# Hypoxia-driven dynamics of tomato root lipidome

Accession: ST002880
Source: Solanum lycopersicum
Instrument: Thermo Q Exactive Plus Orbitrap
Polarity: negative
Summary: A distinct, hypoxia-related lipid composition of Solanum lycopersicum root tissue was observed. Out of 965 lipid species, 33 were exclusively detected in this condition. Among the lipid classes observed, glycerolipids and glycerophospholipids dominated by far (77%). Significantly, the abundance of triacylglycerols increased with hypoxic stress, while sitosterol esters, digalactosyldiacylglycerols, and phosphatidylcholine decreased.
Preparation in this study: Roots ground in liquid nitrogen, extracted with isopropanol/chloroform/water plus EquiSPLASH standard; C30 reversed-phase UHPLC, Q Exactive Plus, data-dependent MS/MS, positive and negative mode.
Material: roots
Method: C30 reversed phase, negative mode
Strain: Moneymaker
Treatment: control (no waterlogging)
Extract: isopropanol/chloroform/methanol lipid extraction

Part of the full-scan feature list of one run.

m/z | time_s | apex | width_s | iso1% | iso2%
200.8842 | 1385 | 6.6e4 | 57 | - | -
113.0237 | 1387 | 2.3e5 | 13 | - | -
112.9803 | 1387 | 2.2e5 | 41 | - | -
112.9460 | 1387 | 2.1e5 | 52 | - | -
129.0181 | 1387 | 2.1e5 | 551 | - | -
800.6186 | 1387 | 2.0e5 | 10 | 50 | -
740.6422 | 1387 | 1.9e5 | 10 | 40 | 14
101.6331 | 1387 | 5.6e4 | 4 | - | -
146.9226 | 1388 | 3.5e5 | 26 | - | -
239.0597 | 1389 | 8.2e4 | 8 | - | -
193.9307 | 1389 | 7.1e4 | 73 | - | -
113.0230 | 1394 | 2.8e5 | 20 | - | -
112.9884 | 1395 | 2.2e5 | 151 | - | -
112.9809 | 1395 | 2.1e5 | 34 | - | -
112.9447 | 1395 | 1.9e5 | 14 | - | -
127.0388 | 1395 | 1.1e5 | 11 | - | -
180.9726 | 1397 | 9.3e4 | 52 | - | -
139.0058 | 1397 | 4.7e4 | 50 | - | -
826.6328 | 1400 | 1.2e5 | 11 | 46 | -
121.0282 | 1402 | 3.1e5 | 230 | - | -
895.6677 | 1402 | 1.1e5 | 10 | 58 | -
333.8562 | 1402 | 7.9e4 | 18 | - | -
160.9345 | 1402 | 6.3e4 | 22 | - | -
100.9447 | 1402 | 6.3e4 | 16 | - | -
194.8827 | 1402 | 5.3e4 | 23 | - | -
134.8935 | 1403 | 4.1e5 | 13 | - | -
415.2243 | 1403 | 2.1e5 | 239 | - | -
160.8918 | 1403 | 1.8e5 | 36 | - | -
694.6361 | 1403 | 1.5e5 | 8 | 50 | -
353.2126 | 1403 | 1.4e5 | 250 | - | -
146.9266 | 1403 | 1.2e5 | 13 | - | -
128.9274 | 1403 | 1.0e5 | 18 | - | -
115.9603 | 1403 | 8.3e4 | 14 | - | -
259.9008 | 1403 | 7.6e4 | 18 | - | -
159.0400 | 1403 | 7.5e4 | 18 | - | -
180.8834 | 1403 | 7.2e4 | 37 | - | -
116.9684 | 1403 | 5.3e4 | 19 | - | -
144.9165 | 1403 | 5.2e4 | 20 | - | -
712.6467 | 1403 | 4.8e4 | 6 | - | -
258.9009 | 1405 | 3.5e5 | 18 | - | -
